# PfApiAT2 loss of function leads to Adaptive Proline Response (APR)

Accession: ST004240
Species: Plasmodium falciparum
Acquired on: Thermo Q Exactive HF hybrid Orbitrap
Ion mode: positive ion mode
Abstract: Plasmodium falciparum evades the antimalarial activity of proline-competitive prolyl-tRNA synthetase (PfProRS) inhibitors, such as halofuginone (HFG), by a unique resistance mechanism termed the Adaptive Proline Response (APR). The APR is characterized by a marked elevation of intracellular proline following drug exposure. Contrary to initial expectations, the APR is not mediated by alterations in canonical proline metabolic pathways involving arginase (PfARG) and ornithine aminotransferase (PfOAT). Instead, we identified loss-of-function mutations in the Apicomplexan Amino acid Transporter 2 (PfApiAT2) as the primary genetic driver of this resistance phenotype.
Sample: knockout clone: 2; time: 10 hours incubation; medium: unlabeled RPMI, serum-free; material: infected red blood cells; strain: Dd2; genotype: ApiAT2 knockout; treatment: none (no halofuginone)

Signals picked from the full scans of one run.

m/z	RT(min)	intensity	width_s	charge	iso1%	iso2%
72.081	13.60	9.1e5	3	-	-	-
147.168	13.61	2.6e6	12	-	-	-
102.128	13.61	1.2e6	2	-	-	-
141.958	13.61	7.5e5	3	-	-	-
112.112	13.64	6.4e5	2	-	-	-
125.986	13.64	8.7e5	9	-	-	-
124.087	13.66	3.4e5	9	-	-	-
72.081	13.67	8.8e5	2	-	-	-
118.065	13.68	6.7e5	2	-	-	-
216.096	13.68	2.9e5	43	-	-	-
72.081	13.69	9.4e5	2	-	-	-
118.086	13.70	1.1e6	6	-	-	-
118.065	13.70	7.2e5	2	1	12	-
216.096	13.70	3.5e5	16	-	-	-
102.128	13.71	1.2e6	3	-	-	-
75.100	13.71	8.0e5	4	-	-	-
187.218	13.72	2.9e5	5	-	-	-
72.081	13.73	8.2e5	1	-	-	-
186.214	13.74	5.8e5	9	-	-	-
187.218	13.75	2.9e5	3	-	-	-
141.958	13.76	8.1e5	10	-	-	-
102.128	13.77	1.2e6	4	-	-	-
72.081	13.77	8.4e5	3	-	-	-
118.086	13.78	1.2e6	6	-	-	-
112.112	13.79	7.0e5	22	-	-	-
72.081	13.80	8.4e5	2	-	-	-
160.023	13.81	4.4e5	32	-	-	-
141.958	13.81	8.1e5	2	-	-	-
102.128	13.82	1.2e6	2	-	-	-
186.214	13.82	6.1e5	3	-	-	-
125.986	13.82	9.6e5	10	-	-	-
186.230	13.82	5.8e5	84	-	-	-
124.087	13.82	3.1e5	9	-	-	-
141.958	13.84	8.8e5	4	-	-	-
186.213	13.85	5.0e5	8	-	-	-
187.218	13.85	3.0e5	3	-	-	-
102.128	13.85	1.2e6	1	-	-	-
72.081	13.85	8.4e5	3	-	-	-
102.128	13.87	1.1e6	2	-	-	-
72.081	13.88	8.2e5	3	-	-	-
186.213	13.88	5.4e5	3	-	-	-
147.168	13.89	2.2e6	1	-	-	-
124.087	13.89	3.2e5	6	-	-	-
186.213	13.90	4.8e5	7	-	-	-
102.128	13.90	1.3e6	3	-	-	-
118.065	13.93	7.8e5	16	-	-	-
187.218	13.93	2.7e5	3	-	-	-
163.133	13.94	2.2e6	17	-	-	-
72.081	13.94	8.9e5	2	-	-	-
129.139	13.95	2.5e6	2	-	-	-
118.086	13.96	1.1e6	9	-	-	-
102.128	13.96	1.1e6	2	-	-	-
216.096	13.96	3.6e5	85	1	14	-
83.060	13.97	3.2e5	54	-	-	-
163.133	13.98	2.2e6	6	-	-	-
125.986	13.98	1.1e6	3	-	-	-
124.087	13.98	3.3e5	3	-	-	-
144.982	13.99	3.3e5	39	-	-	-
187.218	13.99	2.9e5	2	-	-	-
72.081	14.02	8.8e5	3	-	-	-
187.218	14.03	2.6e5	3	-	-	-
186.213	14.04	4.7e5	3	-	-	-
124.087	14.05	2.7e5	2	-	-	-
186.213	14.05	5.2e5	9	-	-	-
118.086	14.07	9.1e5	1	-	-	-
187.218	14.07	2.7e5	3	-	-	-
84.960	14.08	4.4e5	69	-	-	-
141.958	14.09	9.4e5	13	-	-	-
112.112	14.09	5.8e5	20	-	-	-
215.088	14.09	3.3e5	2	-	-	-
118.086	14.11	1.1e6	2	-	-	-
141.958	14.14	8.6e5	3	-	-	-
118.086	14.16	1.1e6	3	-	-	-
72.081	14.16	8.1e5	4	-	-	-
186.213	14.17	4.7e5	8	-	-	-
797.158	14.17	2.8e5	1	-	-	-
124.087	14.17	3.0e5	9	-	-	-
147.169	14.19	1.6e6	1	-	-	-
721.285	14.19	2.9e5	4	-	-	-
757.400	14.19	2.6e5	4	-	-	-
72.081	14.19	7.6e5	3	-	-	-
721.239	14.21	2.7e5	1	-	-	-
118.065	14.21	7.0e5	2	-	-	-
186.215	14.22	4.3e5	5	-	-	-
187.218	14.23	2.7e5	8	-	-	-
102.128	14.24	1.0e6	1	-	-	-
757.449	14.24	3.7e5	2	-	-	-
102.128	14.25	1.0e6	1	-	-	-
141.958	14.25	1.0e6	10	-	-	-
125.986	14.25	8.8e5	3	-	-	-
186.213	14.25	4.8e5	7	-	-	-
118.086	14.26	9.6e5	7	-	-	-
72.081	14.28	7.5e5	2	-	-	-
757.250	14.28	2.9e5	3	-	-	-
124.087	14.28	2.8e5	1	-	-	-
102.128	14.29	1.1e6	2	-	-	-
125.986	14.29	9.2e5	5	-	-	-
797.107	14.29	2.7e5	2	-	-	-
797.157	14.30	4.0e5	3	-	-	-
757.301	14.30	3.2e5	2	1	48	-
72.081	14.33	6.6e5	2	-	-	-
757.450	14.34	4.5e5	2	-	-	-
215.088	14.34	3.1e5	3	-	-	-
186.213	14.35	4.7e5	5	-	-	-
72.081	14.35	7.0e5	1	-	-	-
141.958	14.36	9.7e5	3	1	5	-
757.200	14.36	3.6e5	2	-	-	-
141.958	14.37	9.7e5	1	1	5	-
72.081	14.37	6.4e5	1	-	-	-
721.143	14.39	3.8e5	2	-	-	-
72.081	14.41	7.3e5	2	-	-	-
124.087	14.41	3.4e5	7	-	-	-
141.958	14.41	1.1e6	4	1	4	-
186.213	14.41	4.5e5	7	-	-	-
114.092	14.41	4.0e5	78	-	-	-
797.106	14.41	2.8e5	6	-	-	-
102.128	14.42	1.2e6	8	-	-	-
757.398	14.42	2.8e5	2	-	-	-
797.210	14.42	2.6e5	1	-	-	-
187.218	14.43	2.7e5	2	-	-	-
186.213	14.45	5.2e5	6	-	-	-
721.239	14.45	2.8e5	3	-	-	-
186.213	14.47	5.2e5	6	-	-	-
118.086	14.48	1.0e6	7	-	-	-
125.986	14.48	9.8e5	13	-	-	-
187.218	14.48	2.9e5	2	1	20	-
124.087	14.50	2.9e5	5	-	-	-
118.086	14.51	8.7e5	1	-	-	-
72.081	14.53	6.3e5	2	-	-	-
102.128	14.54	1.1e6	2	-	-	-
72.081	14.54	7.2e5	2	-	-	-
102.128	14.56	1.1e6	2	-	-	-
118.086	14.56	9.8e5	3	-	-	-
187.218	14.56	2.8e5	3	-	-	-
112.112	14.56	6.2e5	46	-	-	-
186.214	14.56	5.2e5	7	-	-	-
72.081	14.58	7.1e5	3	-	-	-
187.218	14.59	2.9e5	5	-	-	-
102.128	14.60	1.2e6	4	-	-	-
163.133	14.60	2.1e6	53	-	-	-
125.986	14.60	9.8e5	9	1	4	-
215.088	14.60	3.1e5	6	-	-	-
118.086	14.62	1.0e6	4	-	-	-
118.065	14.62	7.9e5	36	-	-	-
186.213	14.62	5.7e5	10	-	-	-
72.081	14.63	6.9e5	2	-	-	-
118.086	14.66	9.4e5	2	-	-	-
72.081	14.66	6.8e5	2	-	-	-
124.087	14.66	3.5e5	7	-	-	-
102.128	14.66	1.2e6	3	-	-	-
124.087	14.68	3.2e5	9	-	-	-
102.128	14.73	1.2e6	5	-	-	-
141.958	14.74	1.3e6	17	-	-	-
118.086	14.74	1.0e6	7	-	-	-
102.128	14.76	1.1e6	3	-	-	-
72.081	14.77	6.7e5	3	1	8	-
141.958	14.78	1.2e6	4	-	-	-
186.213	14.79	5.3e5	9	-	-	-
187.218	14.79	2.6e5	5	-	-	-
72.081	14.79	6.9e5	1	-	-	-
125.986	14.81	9.2e5	11	-	-	-
102.128	14.82	1.3e6	4	-	-	-
118.086	14.84	9.2e5	1	-	-	-
72.081	14.86	6.8e5	2	-	-	-
124.087	14.86	2.9e5	4	-	-	-
141.958	14.89	1.2e6	7	-	-	-
102.128	14.89	1.2e6	3	-	-	-
186.215	14.89	4.8e5	8	-	-	-
72.081	14.91	6.5e5	2	-	-	-
118.086	14.91	1.1e6	9	-	-	-
125.986	14.91	9.3e5	12	-	-	-
186.213	14.91	5.6e5	12	-	-	-
124.087	14.91	3.1e5	3	-	-	-
102.128	14.92	1.2e6	1	-	-	-
72.081	14.92	7.2e5	1	-	-	-
187.218	14.93	2.8e5	3	-	-	-
118.065	14.95	7.1e5	12	-	-	-
186.230	14.95	6.5e5	21	-	-	-
72.081	14.96	7.1e5	3	-	-	-
102.128	14.97	1.2e6	3	-	-	-
186.213	14.98	5.4e5	4	-	-	-
72.081	15.01	7.1e5	3	1	8	-
102.128	15.03	1.2e6	6	-	-	-
72.081	15.03	6.9e5	2	-	-	-
84.960	15.03	4.5e5	20	-	-	-
118.086	15.05	1.1e6	1	-	-	-
214.079	15.05	4.7e5	33	-	-	-
72.081	15.06	7.2e5	1	-	-	-
163.133	15.08	2.1e6	17	-	-	-
118.086	15.08	1.0e6	1	-	-	-
187.218	15.08	2.7e5	3	-	-	-
75.100	15.08	6.2e5	2	-	-	-
72.081	15.09	7.4e5	2	-	-	-
186.233	15.09	2.7e5	14	-	-	-
125.986	15.10	1.2e6	3	-	-	-
118.086	15.10	1.1e6	2	-	-	-
186.213	15.10	6.6e5	11	-	-	-
72.081	15.10	6.4e5	1	-	-	-
124.087	15.10	3.2e5	11	-	-	-
186.213	15.11	5.3e5	6	-	-	-
102.128	15.12	1.2e6	5	-	-	-
187.218	15.13	2.7e5	1	-	-	-
118.086	15.14	1.0e6	4	-	-	-
118.065	15.14	7.5e5	10	-	-	-
72.081	15.17	7.5e5	4	-	-	-
124.087	15.17	3.2e5	4	-	-	-
125.986	15.18	9.3e5	2	-	-	-
102.128	15.19	1.3e6	2	-	-	-
186.214	15.19	6.0e5	8	-	-	-
118.086	15.19	1.1e6	1	-	-	-
72.081	15.19	6.9e5	1	-	-	-
187.218	15.19	2.8e5	3	-	-	-
141.958	15.20	1.3e6	5	1	5	-
118.086	15.21	1.1e6	3	-	-	-
186.228	15.21	6.7e5	4	-	-	-
187.218	15.21	2.7e5	5	-	-	-
141.958	15.22	1.2e6	2	-	-	-
118.065	15.23	7.1e5	4	-	-	-
72.081	15.24	6.3e5	3	-	-	-
118.086	15.25	1.0e6	1	-	-	-
186.213	15.26	4.9e5	5	-	-	-
72.081	15.28	6.6e5	3	-	-	-
141.958	15.29	1.3e6	3	-	-	-
118.086	15.29	1.1e6	6	-	-	-
102.128	15.30	1.2e6	2	-	-	-
124.087	15.30	3.0e5	11	-	-	-
118.065	15.31	7.4e5	2	-	-	-
72.081	15.31	7.0e5	2	-	-	-
186.230	15.32	5.7e5	25	-	-	-
186.215	15.32	4.7e5	4	-	-	-
125.986	15.33	9.0e5	5	-	-	-
84.960	15.33	4.2e5	20	-	-	-
186.213	15.34	5.1e5	8	-	-	-
125.986	15.37	8.6e5	1	-	-	-
72.081	15.38	6.6e5	5	-	-	-
141.958	15.39	1.3e6	8	1	4	-
102.128	15.39	1.3e6	6	-	-	-
159.969	15.39	6.2e5	93	-	-	-
186.213	15.40	5.1e5	6	-	-	-
124.087	15.43	3.0e5	4	-	-	-
125.986	15.44	8.5e5	5	-	-	-
163.133	15.44	2.2e6	23	-	-	-
102.128	15.44	1.2e6	2	-	-	-
72.081	15.44	6.4e5	1	-	-	-
215.088	15.45	3.4e5	3	-	-	-
124.087	15.46	2.9e5	2	-	-	-
72.081	15.47	7.0e5	2	-	-	-
216.096	15.48	2.8e5	13	-	-	-
141.958	15.49	1.3e6	2	-	-	-
186.213	15.49	5.3e5	6	-	-	-
186.215	15.49	4.8e5	5	-	-	-
124.087	15.49	3.4e5	8	-	-	-
102.128	15.50	1.2e6	3	-	-	-
118.086	15.50	1.1e6	5	-	-	-
125.986	15.50	8.9e5	5	-	-	-
141.958	15.51	1.4e6	6	-	-	-
118.065	15.51	8.1e5	13	-	-	-
187.218	15.53	2.8e5	4	-	-	-
72.081	15.54	7.0e5	3	-	-	-
186.215	15.57	4.2e5	4	-	-	-
72.081	15.60	6.6e5	5	-	-	-
102.128	15.61	1.3e6	4	-	-	-
186.213	15.61	5.3e5	8	-	-	-
75.100	15.61	7.8e5	16	-	-	-
187.218	15.61	2.8e5	3	-	-	-
118.086	15.62	1.0e6	3	-	-	-
129.139	15.65	2.2e6	14	-	-	-
125.986	15.65	1.1e6	6	-	-	-
124.087	15.65	3.4e5	3	-	-	-
187.218	15.65	3.3e5	5	-	-	-
102.128	15.66	1.2e6	4	-	-	-
216.095	15.66	3.0e5	24	-	-	-
72.081	15.69	6.2e5	2	-	-	-
186.213	15.69	6.1e5	5	-	-	-
125.986	15.70	9.0e5	5	-	-	-
216.085	15.70	3.1e6	494	-	-	-
163.133	15.71	2.1e6	24	-	-	-
84.960	15.71	4.3e5	15	-	-	-
118.086	15.71	1.0e6	6	-	-	-
186.213	15.73	5.3e5	4	-	-	-
124.087	15.74	3.0e5	6	-	-	-
186.213	15.75	5.6e5	5	-	-	-
75.100	15.77	7.7e5	5	-	-	-
102.128	15.78	1.2e6	5	-	-	-
72.081	15.78	6.5e5	11	-	-	-
187.218	15.79	2.7e5	4	-	-	-
186.213	15.80	5.1e5	8	-	-	-
118.086	15.81	1.0e6	4	-	-	-
125.986	15.81	9.7e5	13	-	-	-
141.958	15.81	1.6e6	10	-	-	-
186.215	15.83	4.2e5	3	-	-	-
129.139	15.86	1.8e6	6	-	-	-
187.218	15.87	3.1e5	6	-	-	-
124.087	15.87	2.9e5	9	-	-	-
186.213	15.89	5.3e5	2	-	-	-
102.128	15.91	1.2e6	2	-	-	-
129.139	15.93	2.0e6	5	-	-	-
102.128	15.93	1.2e6	4	-	-	-
72.081	15.93	5.7e5	4	-	-	-
118.086	15.94	1.1e6	6	-	-	-
186.213	15.94	5.3e5	6	-	-	-
141.958	15.97	1.5e6	3	-	-	-
